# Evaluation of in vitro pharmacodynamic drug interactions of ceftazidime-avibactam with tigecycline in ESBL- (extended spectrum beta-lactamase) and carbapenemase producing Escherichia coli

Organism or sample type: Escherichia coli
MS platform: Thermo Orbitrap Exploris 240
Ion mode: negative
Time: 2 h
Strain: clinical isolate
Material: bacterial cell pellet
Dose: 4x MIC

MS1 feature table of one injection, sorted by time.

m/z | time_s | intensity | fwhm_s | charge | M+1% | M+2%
60.017 | 1 | 2.3e6 | 2 | - | - | -
136.863 | 3 | 1.1e5 | 7 | - | - | -
131.036 | 4 | 4.2e5 | 9 | - | - | -
251.105 | 7 | 1.4e5 | 2 | - | - | -
266.116 | 7 | 1.2e5 | 2 | - | - | -
228.089 | 7 | 1.2e5 | 5 | - | - | -
238.085 | 7 | 8.0e4 | 4 | - | - | -
215.105 | 7 | 8.0e4 | 2 | - | - | -
117.021 | 10 | 9.3e4 | 10 | - | - | -
154.943 | 10 | 8.6e4 | 3 | - | - | -
61.018 | 10 | 2.0e6 | 4 | - | - | -
136.863 | 10 | 1.3e5 | 3 | - | - | -
211.074 | 11 | 1.5e5 | 2 | - | - | -
68.014 | 13 | 5.6e5 | 5 | - | - | -
61.018 | 14 | 2.1e6 | 4 | - | - | -
213.090 | 16 | 5.5e5 | 3 | - | - | -
172.063 | 16 | 5.1e5 | 3 | - | - | -
175.063 | 16 | 4.1e5 | 3 | - | - | -
189.078 | 16 | 3.4e5 | 3 | - | - | -
210.079 | 16 | 3.2e5 | 3 | - | - | -
185.083 | 16 | 3.1e5 | 3 | - | - | -
212.094 | 16 | 2.9e5 | 3 | - | - | -
131.036 | 16 | 2.6e5 | 3 | - | - | -
237.090 | 16 | 2.4e5 | 3 | - | - | -
252.100 | 16 | 2.3e5 | 3 | - | - | -
190.074 | 16 | 2.3e5 | 3 | - | - | -
223.074 | 16 | 2.2e5 | 3 | - | - | -
239.105 | 16 | 2.1e5 | 3 | - | - | -
188.094 | 16 | 2.0e5 | 3 | - | - | -
202.074 | 16 | 2.0e5 | 3 | - | - | -
214.074 | 16 | 1.8e5 | 3 | - | - | -
243.100 | 16 | 1.8e5 | 3 | - | - | -
227.105 | 16 | 1.7e5 | 3 | - | - | -
241.085 | 16 | 1.5e5 | 3 | - | - | -
266.116 | 16 | 1.4e5 | 3 | - | - | -
251.105 | 16 | 1.3e5 | 3 | - | - | -
230.105 | 16 | 1.3e5 | 3 | - | - | -
278.116 | 16 | 1.2e5 | 3 | - | - | -
264.100 | 16 | 1.2e5 | 3 | - | - | -
255.100 | 16 | 1.2e5 | 3 | - | - | -
199.074 | 16 | 1.2e5 | 3 | - | - | -
182.047 | 16 | 1.1e5 | 3 | - | - | -
253.121 | 16 | 1.1e5 | 3 | - | - | -
257.116 | 16 | 1.1e5 | 3 | - | - | -
170.047 | 16 | 1.0e5 | 3 | - | - | -
215.105 | 16 | 1.0e5 | 3 | - | - | -
188.058 | 16 | 1.0e5 | 3 | - | - | -
282.111 | 16 | 9.7e4 | 3 | - | - | -
218.105 | 16 | 9.4e4 | 3 | - | - | -
219.089 | 16 | 9.2e4 | 3 | - | - | -
176.083 | 16 | 8.8e4 | 3 | - | - | -
241.121 | 16 | 8.4e4 | 3 | - | - | -
242.105 | 16 | 8.3e4 | 11 | - | - | -
187.099 | 16 | 8.2e4 | 3 | - | - | -
187.082 | 16 | 8.2e4 | 2 | - | - | -
121.030 | 16 | 7.9e4 | 8 | - | - | -
269.116 | 16 | 7.9e4 | 4 | - | - | -
194.906 | 17 | 2.0e6 | 12 | - | - | -
171.832 | 17 | 3.3e5 | 4 | - | - | -
179.038 | 17 | 2.1e5 | 34 | - | - | -
61.018 | 19 | 2.0e6 | 2 | - | - | -
131.036 | 19 | 3.1e5 | 3 | - | - | -
90.010 | 19 | 2.6e5 | 3 | - | - | -
93.009 | 19 | 1.0e5 | 3 | - | - | -
120.020 | 20 | 7.9e4 | 22 | - | - | -
155.002 | 21 | 8.9e5 | 34 | - | - | -
195.068 | 22 | 8.7e4 | 8 | - | - | -
61.018 | 23 | 2.1e6 | 11 | - | - | -
136.863 | 23 | 1.2e5 | 7 | - | - | -
101.061 | 23 | 6.9e5 | 13 | - | - | -
66.010 | 23 | 4.6e5 | 6 | - | - | -
90.010 | 23 | 4.4e5 | 3 | - | - | -
117.021 | 23 | 1.1e5 | 4 | - | - | -
110.044 | 23 | 8.4e4 | 5 | - | - | -
61.988 | 25 | 2.2e6 | 3 | - | - | -
107.036 | 25 | 1.6e6 | 7 | 1 | 4 | -
145.052 | 25 | 1.3e6 | 4 | 1 | 7 | -
132.057 | 25 | 9.9e5 | 7 | - | - | -
130.041 | 25 | 7.3e5 | 6 | 1 | 7 | 5
131.036 | 25 | 6.2e5 | 6 | 1 | 6 | -
118.041 | 25 | 6.1e5 | 7 | - | - | -
105.046 | 25 | 5.1e5 | 6 | - | - | -
147.068 | 25 | 4.6e5 | 4 | - | - | -
148.052 | 25 | 4.1e5 | 13 | - | - | -
144.057 | 25 | 3.1e5 | 7 | - | - | -
104.026 | 25 | 2.0e5 | 7 | - | - | -
114.936 | 25 | 1.9e5 | 12 | - | - | -
142.041 | 25 | 1.4e5 | 3 | - | - | -
155.037 | 25 | 9.9e4 | 9 | - | - | -
89.015 | 25 | 8.5e4 | 8 | - | - | -
121.030 | 25 | 8.6e4 | 7 | - | - | -
169.834 | 26 | 8.0e5 | 28 | - | - | -
171.832 | 26 | 3.3e5 | 24 | - | - | -
61.018 | 26 | 2.1e6 | 6 | - | - | -
65.015 | 27 | 1.6e6 | 5 | - | - | -
116.929 | 27 | 5.7e5 | 15 | - | - | -
101.061 | 28 | 7.3e5 | 7 | - | - | -
237.090 | 31 | 1.4e5 | 11 | - | - | -
160.063 | 31 | 1.1e5 | 6 | - | - | -
194.906 | 33 | 1.8e6 | 8 | - | - | -
